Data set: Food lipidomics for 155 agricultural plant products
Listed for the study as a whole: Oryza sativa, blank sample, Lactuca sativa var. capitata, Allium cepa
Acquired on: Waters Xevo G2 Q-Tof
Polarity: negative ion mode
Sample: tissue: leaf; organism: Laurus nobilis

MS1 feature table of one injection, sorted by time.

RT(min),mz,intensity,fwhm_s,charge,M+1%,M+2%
2.14,756.398,2.2e2,2,-,-,-
2.15,662.336,6.4e2,6,-,-,-
2.16,107.027,8.6e2,3,-,-,-
2.16,111.009,4.4e2,3,-,-,-
2.16,724.357,3.7e2,2,-,-,-
2.16,177.906,2.3e2,7,-,-,-
2.17,673.251,6.6e2,4,-,-,-
2.18,1175.739,2.0e2,6,-,-,-
2.20,223.843,1.9e2,5,-,-,-
2.20,133.014,3.6e2,4,-,-,-
2.20,725.338,3.6e2,4,-,-,-
2.22,221.839,7.1e2,5,-,-,-
2.23,341.273,7.1e2,3,-,-,-
2.23,527.312,5.9e2,3,-,-,-
2.23,225.799,5.0e2,4,-,-,-
2.24,320.723,4.3e2,3,-,-,-
2.24,107.023,2.7e2,6,-,-,-
2.24,612.394,2.6e2,3,-,-,-
2.25,627.361,6.0e2,2,-,-,-
2.25,144.922,4.0e2,2,-,-,-
2.26,111.010,2.8e2,5,-,-,-
2.26,199.806,7.9e2,6,-,-,-
2.26,320.714,3.2e2,3,-,-,-
2.26,148.050,1.9e2,7,-,-,-
2.27,116.926,3.1e2,1,-,-,-
2.27,160.841,2.6e2,6,-,-,-
2.28,223.838,4.6e2,1,-,-,-
2.28,600.338,4.1e2,5,-,-,-
2.28,106.038,2.5e2,2,-,-,-
2.28,200.859,2.3e2,3,-,-,-
2.29,257.825,7.1e2,1,-,-,-
2.29,299.204,2.6e2,1,-,-,-
2.29,142.880,4.5e2,2,-,-,-
2.29,136.051,3.8e2,3,-,-,-
2.30,255.824,4.2e2,4,-,-,-
2.31,177.904,2.2e2,2,-,-,-
2.32,299.865,6.3e2,3,-,-,-
2.32,627.364,5.7e2,2,-,-,-
2.32,144.888,3.8e2,2,-,-,-
2.33,144.882,3.2e2,5,-,-,-
2.33,191.023,7.1e2,2,-,-,-
2.33,553.310,3.7e2,2,-,-,-
2.33,162.839,3.7e2,3,-,-,-
2.34,153.869,1.9e2,3,-,-,-
2.34,221.846,7.9e2,2,-,-,-
2.34,303.935,3.0e2,3,-,-,-
2.35,322.717,5.5e2,3,-,-,-
2.35,160.844,4.3e2,4,-,-,-
2.35,223.838,2.2e2,2,-,-,-
2.36,111.008,7.6e2,2,-,-,-
2.36,133.014,2.7e2,1,-,-,-
2.36,669.445,2.5e2,2,-,-,-
2.37,611.381,3.1e2,4,-,-,-
2.37,381.300,4.2e2,2,-,-,-
2.37,148.052,3.3e2,3,-,-,-
2.38,139.051,2.6e2,1,-,-,-
2.38,378.142,1.9e2,2,-,-,-
2.38,221.843,7.1e2,2,-,-,-
2.38,144.884,3.6e2,1,-,-,-
2.38,259.819,2.0e2,2,-,-,-
2.39,164.833,2.1e2,2,-,-,-
2.39,223.835,4.2e2,2,-,-,-
2.39,121.041,2.4e2,3,-,-,-
2.39,396.118,2.0e2,1,-,-,-
2.39,199.809,6.6e2,3,-,-,-
2.39,111.013,4.3e2,2,-,-,-
2.40,406.148,4.3e2,2,-,-,-
2.41,255.822,6.1e2,4,-,-,-
2.41,261.889,3.6e2,3,-,-,-
2.42,636.387,4.2e2,2,-,-,-
2.42,177.906,2.5e2,1,-,-,-
2.42,635.401,4.2e2,4,-,-,-
2.42,261.896,2.8e2,3,-,-,-
2.42,144.883,3.7e2,1,-,-,-
2.43,257.822,5.2e2,2,-,-,-
2.43,225.801,2.4e2,2,-,-,-
2.44,320.715,5.4e2,4,-,-,-
2.44,111.007,4.1e2,2,-,-,-
2.44,299.866,2.4e2,3,-,-,-
2.44,107.025,2.5e2,2,-,-,-
2.44,116.924,2.2e2,2,-,-,-
2.44,133.012,2.0e2,4,-,-,-
2.45,635.390,5.5e2,3,-,-,-
2.45,221.842,8.3e2,3,-,-,-
2.45,257.817,7.1e2,6,-,-,-
2.45,187.865,2.2e2,1,-,-,-
2.45,200.860,2.1e2,2,-,-,-
2.46,136.050,4.1e2,1,-,-,-
2.46,134.891,2.3e2,2,-,-,-
2.47,610.374,3.1e2,3,-,-,-
2.47,134.037,3.1e2,2,-,-,-
2.48,109.042,5.9e2,3,-,-,-
2.48,255.823,5.0e2,3,-,-,-
2.48,115.921,2.4e2,3,-,-,-
2.49,299.198,2.2e2,2,-,-,-
2.49,635.391,2.8e2,4,-,-,-
2.50,153.866,2.8e2,2,-,-,-
2.50,133.012,2.6e2,3,-,-,-
2.50,123.057,1.9e2,2,-,-,-
2.51,255.816,3.0e2,2,-,-,-
2.52,257.821,5.9e2,7,-,-,-
2.52,101.932,4.2e2,2,-,-,-
2.52,109.042,6.6e2,2,-,-,-
2.52,160.843,4.0e2,2,-,-,-
2.52,144.878,3.6e2,1,-,-,-
2.52,111.008,2.9e2,3,-,-,-
2.52,106.039,2.3e2,2,-,-,-
2.52,177.911,3.0e2,1,-,-,-
2.53,646.429,2.4e2,2,1,66,-
2.54,162.838,2.6e2,1,-,-,-
2.54,107.025,2.3e2,4,-,-,-
2.54,669.454,2.2e2,2,-,-,-
2.54,144.882,4.9e2,3,-,-,-
2.54,116.930,4.2e2,2,-,-,-
2.55,646.406,6.0e2,1,-,-,-
2.55,762.246,2.1e2,4,-,-,-
2.57,221.841,6.9e2,2,-,-,-
2.58,413.325,3.0e2,3,-,-,-
2.58,130.040,2.1e2,4,-,-,-
2.58,162.837,2.3e2,2,-,-,-
2.58,322.710,8.6e2,2,-,-,-
2.58,192.025,3.6e2,2,-,-,-
2.60,121.041,3.5e2,4,-,-,-
2.60,324.712,4.9e2,2,-,-,-
2.60,111.007,3.1e2,1,-,-,-
2.60,395.320,2.6e2,3,-,-,-
2.61,109.041,8.5e2,7,-,-,-
2.61,221.845,7.4e2,8,-,-,-
2.61,134.038,3.1e2,2,-,-,-
2.62,261.891,4.1e2,3,-,-,-
2.62,160.844,3.0e2,6,-,-,-
2.62,469.360,2.4e2,3,-,-,-
2.63,111.010,5.1e2,4,-,-,-
2.64,255.824,4.4e2,6,-,-,-
2.64,134.035,2.9e2,3,-,-,-
2.64,148.050,2.5e2,2,-,-,-
2.65,133.011,2.0e2,2,-,-,-
2.65,223.841,3.5e2,5,-,-,-
2.66,320.717,4.4e2,6,-,-,-
2.66,116.926,3.9e2,1,-,-,-
2.66,225.800,3.2e2,3,-,-,-
2.67,398.131,4.2e2,1,-,-,-
2.67,370.302,7.4e2,2,-,-,-
2.67,101.935,2.4e2,3,-,-,-
2.67,421.335,6.1e2,2,-,-,-
2.67,134.039,2.3e2,2,-,-,-
2.67,259.815,2.0e2,3,-,-,-
2.68,257.822,6.5e2,3,-,-,-
2.68,411.349,4.0e2,3,-,-,-
2.68,280.234,6.7e2,2,-,-,-
2.68,144.921,2.5e2,4,-,-,-
2.69,494.165,2.4e2,3,-,-,-
2.69,762.246,3.9e2,3,-,-,-
2.69,111.008,3.5e2,3,-,-,-
2.69,177.909,2.6e2,2,-,-,-
2.70,760.253,5.1e2,2,-,-,-
2.70,322.722,4.8e2,2,-,-,-
2.70,144.885,4.5e2,2,-,-,-
2.70,142.882,4.2e2,3,-,-,-
2.70,255.824,4.0e2,2,-,-,-
2.70,121.042,3.7e2,3,-,-,-
2.71,645.421,4.9e2,3,-,-,-
2.71,1004.559,3.3e2,4,-,-,-
2.71,133.014,2.7e2,5,-,-,-
2.72,968.570,7.1e2,4,-,-,-
2.72,107.024,3.8e2,2,-,-,-
2.72,162.835,3.0e2,5,-,-,-
2.72,133.044,3.4e2,2,-,-,-
2.73,671.471,2.4e2,4,-,-,-
2.73,1004.535,2.1e2,2,-,-,-
2.74,257.825,3.6e2,3,-,-,-
2.74,133.012,2.4e2,2,-,-,-
2.74,299.869,2.2e2,2,-,-,-
2.75,465.301,3.4e2,1,-,-,-
2.75,191.020,8.0e2,4,-,-,-
2.75,322.718,2.8e2,1,-,-,-
2.75,106.039,2.3e2,3,-,-,-
2.76,645.408,4.1e2,2,-,-,-
2.76,148.053,2.6e2,4,-,-,-
2.76,760.243,2.8e2,2,-,-,-
2.77,121.042,2.8e2,2,-,-,-
2.77,257.819,5.2e2,3,-,-,-
2.77,322.722,4.1e2,2,-,-,-
2.77,182.836,2.2e2,3,-,-,-
2.78,847.494,4.0e2,5,-,-,-
2.78,481.357,3.2e2,2,-,-,-
2.79,427.341,5.9e2,2,-,-,-
2.79,101.934,4.6e2,2,-,-,-
2.79,223.836,2.5e2,3,-,-,-
2.79,162.840,1.9e2,2,-,-,-
2.79,142.880,3.4e2,2,-,-,-
2.79,761.473,2.1e2,4,-,-,-
2.79,102.934,1.9e2,2,-,-,-
2.80,123.054,2.2e2,2,-,-,-
2.80,199.806,6.4e2,10,-,-,-
2.80,144.925,4.9e2,1,-,-,-
2.80,409.332,2.9e2,2,-,-,-
2.81,142.885,3.8e2,3,-,-,-
2.81,610.370,2.1e2,4,-,-,-
2.81,263.891,1.9e2,2,-,-,-
2.82,162.842,3.4e2,7,-,-,-
2.82,107.025,2.4e2,5,-,-,-
2.83,116.927,3.8e2,2,-,-,-
2.83,160.846,2.5e2,2,-,-,-
2.84,475.343,8.5e2,3,1,38,-
2.84,225.802,2.8e2,1,-,-,-
2.84,101.937,2.5e2,2,-,-,-
2.84,221.845,7.0e2,5,-,-,-
2.84,159.982,3.5e2,1,-,-,-
2.85,136.051,3.6e2,5,-,-,-
2.85,101.929,2.3e2,2,-,-,-
2.85,671.459,2.1e2,1,-,-,-
2.85,451.352,3.6e2,2,-,-,-
2.86,227.791,2.2e2,2,-,-,-
2.86,441.364,7.4e2,2,-,-,-
2.87,109.039,7.2e2,6,-,-,-
2.87,257.818,5.4e2,2,-,-,-
2.87,424.386,3.6e2,2,-,-,-
2.87,255.823,2.6e2,4,-,-,-
2.87,224.896,3.3e2,2,-,-,-
2.87,423.385,7.6e2,3,-,-,-
2.87,120.055,3.8e2,4,-,-,-
2.87,101.934,3.2e2,3,-,-,-
2.87,144.922,3.1e2,4,-,-,-
2.88,413.374,2.8e2,2,-,-,-
2.88,119.027,2.4e2,2,-,-,-
2.89,355.160,5.1e2,2,-,-,-
2.89,137.031,3.8e2,2,-,-,-
2.90,322.717,6.2e2,6,-,-,-
2.90,121.040,2.2e2,7,-,-,-
2.91,221.841,7.0e2,5,-,-,-
2.91,109.041,6.9e2,6,-,-,-
2.91,133.015,2.8e2,5,-,-,-
2.91,159.974,2.4e2,1,-,-,-
2.91,201.803,2.3e2,3,-,-,-
2.91,384.159,2.3e2,4,-,-,-
2.92,671.470,2.0e2,5,-,-,-
2.92,200.857,2.6e2,1,-,-,-
2.93,857.536,7.2e2,1,-,-,-
2.93,111.008,4.8e2,2,-,-,-
2.93,142.881,4.4e2,1,-,-,-
2.93,869.509,4.3e2,2,-,-,-
2.93,840.543,2.9e2,1,-,-,-
2.93,199.804,7.4e2,5,-,-,-
2.93,841.573,6.6e2,1,-,-,-
2.94,107.027,3.1e2,2,-,-,-
2.94,437.369,2.0e2,3,-,-,-
2.95,787.504,7.1e2,3,1,46,-
2.95,421.370,7.0e2,4,-,-,-
2.95,835.511,5.6e2,2,-,-,-
2.95,136.052,4.1e2,2,-,-,-
2.95,133.015,4.2e2,1,-,-,-
2.95,123.058,2.2e2,7,-,-,-
2.95,255.828,3.3e2,2,-,-,-
2.95,789.522,2.2e2,2,-,-,-
2.96,965.504,6.9e2,2,1,43,-
2.96,495.387,3.4e2,2,-,-,-
2.96,605.413,2.0e2,2,-,-,-
2.96,806.517,8.2e2,3,1,28,-
2.96,836.536,3.1e2,3,-,-,-
2.97,223.841,3.3e2,2,-,-,-
2.97,422.374,1.9e2,2,-,-,-
2.97,465.366,6.3e2,3,-,-,-
2.97,806.529,5.5e2,2,1,41,-
2.97,162.839,4.0e2,2,-,-,-
2.97,825.511,2.2e2,2,-,-,-
2.98,160.840,3.8e2,2,-,-,-
2.98,261.893,1.9e2,2,-,-,-
2.99,281.250,5.9e2,2,1,25,-
2.99,133.011,3.3e2,2,-,-,-
2.99,115.003,2.7e2,2,-,-,-
3.00,437.366,4.9e2,1,-,-,-
3.00,134.034,3.0e2,3,-,-,-
3.00,494.198,2.2e2,1,-,-,-
3.00,836.534,2.2e2,2,-,-,-
3.01,111.006,3.4e2,2,-,-,-
3.01,221.846,7.1e2,2,-,-,-
3.01,370.342,5.5e2,3,-,-,-
3.01,107.027,2.2e2,4,-,-,-
3.01,425.367,4.3e2,3,-,-,-
3.01,299.200,2.3e2,3,-,-,-
3.02,425.362,5.2e2,4,-,-,-
3.02,423.351,3.1e2,1,-,-,-
3.02,318.719,2.5e2,1,-,-,-
3.03,136.048,2.9e2,2,-,-,-
3.04,463.342,2.7e2,3,-,-,-
3.04,219.846,8.0e2,3,-,-,-
3.04,106.037,5.4e2,2,-,-,-
3.04,162.839,4.9e2,3,-,-,-
3.04,497.385,3.5e2,2,-,-,-
3.04,160.840,3.5e2,1,-,-,-
3.04,144.921,3.2e2,3,-,-,-
3.04,148.051,3.1e2,2,-,-,-
3.04,102.936,2.4e2,2,-,-,-
3.04,137.033,2.3e2,2,-,-,-
3.04,669.453,2.3e2,3,-,-,-
3.05,111.013,3.3e2,3,-,-,-
3.05,142.881,3.1e2,4,-,-,-
3.06,435.354,4.2e2,2,-,-,-
3.06,255.822,3.6e2,4,-,-,-
3.06,439.366,2.3e2,3,-,-,-
3.06,221.843,6.6e2,2,-,-,-
3.06,945.572,5.0e2,4,-,-,-
3.06,225.803,3.8e2,3,-,-,-
3.06,134.892,3.3e2,3,-,-,-
3.06,981.551,2.7e2,5,-,-,-
3.07,945.587,5.1e2,4,-,-,-
3.07,123.059,3.5e2,5,-,-,-
3.08,480.269,4.1e2,3,-,-,-
3.08,255.817,3.5e2,5,-,-,-
3.08,842.560,3.5e2,6,-,-,-
3.08,137.009,2.5e2,5,-,-,-
3.10,322.714,3.9e2,4,-,-,-
3.13,142.884,5.3e2,4,-,-,-
3.13,257.821,3.2e2,3,-,-,-
3.13,367.322,8.6e2,5,-,-,-
3.13,144.883,6.0e2,2,-,-,-
3.13,437.359,2.7e2,2,-,-,-
3.14,645.499,7.3e2,3,-,-,-
3.14,835.524,6.9e2,3,-,-,-
3.14,393.336,3.2e2,3,-,-,-
3.14,116.930,2.2e2,3,-,-,-
3.14,837.535,3.7e2,2,-,-,-
3.14,133.015,3.1e2,7,-,-,-
3.14,130.040,3.1e2,4,-,-,-
3.14,734.474,7.8e2,3,-,-,-
3.14,160.845,3.5e2,6,-,-,-
3.14,261.895,3.1e2,2,-,-,-
3.14,148.051,2.3e2,1,-,-,-
3.14,465.393,2.2e2,4,-,-,-
3.14,845.510,1.9e2,3,-,-,-
3.15,449.368,6.5e2,2,-,-,-
3.15,221.843,6.0e2,10,-,-,-
3.15,807.536,3.0e2,2,-,-,-
3.15,121.040,2.6e2,10,-,-,-
3.15,134.892,2.4e2,2,-,-,-
3.16,299.203,3.8e2,2,-,-,-
3.16,735.488,3.0e2,2,-,-,-
3.16,162.839,2.6e2,5,-,-,-
3.16,718.453,2.3e2,1,-,-,-
3.17,101.932,3.3e2,4,-,-,-
3.17,836.519,2.6e2,4,-,-,-
3.17,620.433,7.4e2,2,-,-,-
3.17,144.876,5.1e2,6,-,-,-
3.17,200.859,2.0e2,3,-,-,-
3.17,144.922,2.7e2,3,-,-,-
3.17,450.371,2.2e2,3,-,-,-
3.18,257.824,2.6e2,3,-,-,-
3.18,669.442,2.4e2,3,-,-,-
3.18,106.040,2.2e2,2,-,-,-
3.20,195.815,6.9e2,5,-,-,-
3.20,905.471,6.7e2,5,-,-,-
3.20,957.443,5.7e2,4,-,-,-
3.24,495.402,4.7e2,4,-,-,-
3.24,922.601,2.2e2,7,-,-,-
3.25,818.555,6.4e2,3,1,63,-
3.25,872.572,5.8e2,4,1,77,-
3.26,439.384,6.5e2,5,-,-,-
3.26,669.451,2.5e2,4,-,-,-
3.26,945.507,2.1e2,4,-,-,-
3.27,919.547,2.1e2,2,-,-,-
3.28,970.540,4.5e2,2,-,-,-
3.28,599.389,4.1e2,3,-,-,-
3.28,133.016,3.3e2,14,-,-,-
3.28,107.025,2.9e2,12,-,-,-
3.28,437.355,2.2e2,3,-,-,-
3.28,693.453,2.8e2,3,-,-,-
3.29,619.423,4.8e2,3,-,-,-
3.29,101.936,3.9e2,7,-,-,-
3.29,493.392,3.6e2,4,-,-,-
3.29,320.716,3.4e2,19,-,-,-
3.29,160.843,3.4e2,4,-,-,-
3.29,507.407,2.2e2,4,-,-,-
3.29,259.818,2.2e2,2,-,-,-
3.31,840.545,6.6e2,3,-,-,-
3.31,123.057,4.8e2,4,-,-,-
3.31,257.821,3.4e2,3,-,-,-
3.31,738.502,2.3e2,4,-,-,-
3.33,938.486,3.6e2,7,-,-,-
3.33,201.806,2.3e2,6,-,-,-
3.34,318.722,2.0e2,2,-,-,-
3.35,430.624,6.4e2,2,-,-,-
3.35,824.550,6.2e2,2,-,-,-
3.35,1133.605,3.6e2,5,-,-,-
3.35,148.055,2.6e2,10,-,-,-
3.35,423.354,2.6e2,7,-,-,-
3.36,1143.636,7.0e2,4,1,45,-
3.36,802.496,5.3e2,4,-,-,-
3.36,116.924,2.5e2,7,-,-,-
3.36,983.366,2.2e2,3,-,-,-
3.36,669.450,2.0e2,20,-,-,-
3.38,801.481,5.5e2,5,-,-,-
3.38,907.492,5.4e2,4,-,-,-
3.38,159.978,4.9e2,6,-,-,-
3.38,899.457,2.1e2,4,-,-,-
3.39,921.554,6.4e2,6,-,-,-
3.39,969.560,6.3e2,4,-,-,-
3.39,639.439,5.0e2,4,-,-,-
3.39,624.445,4.8e2,11,-,-,-
3.43,855.505,4.8e2,7,1,87,-
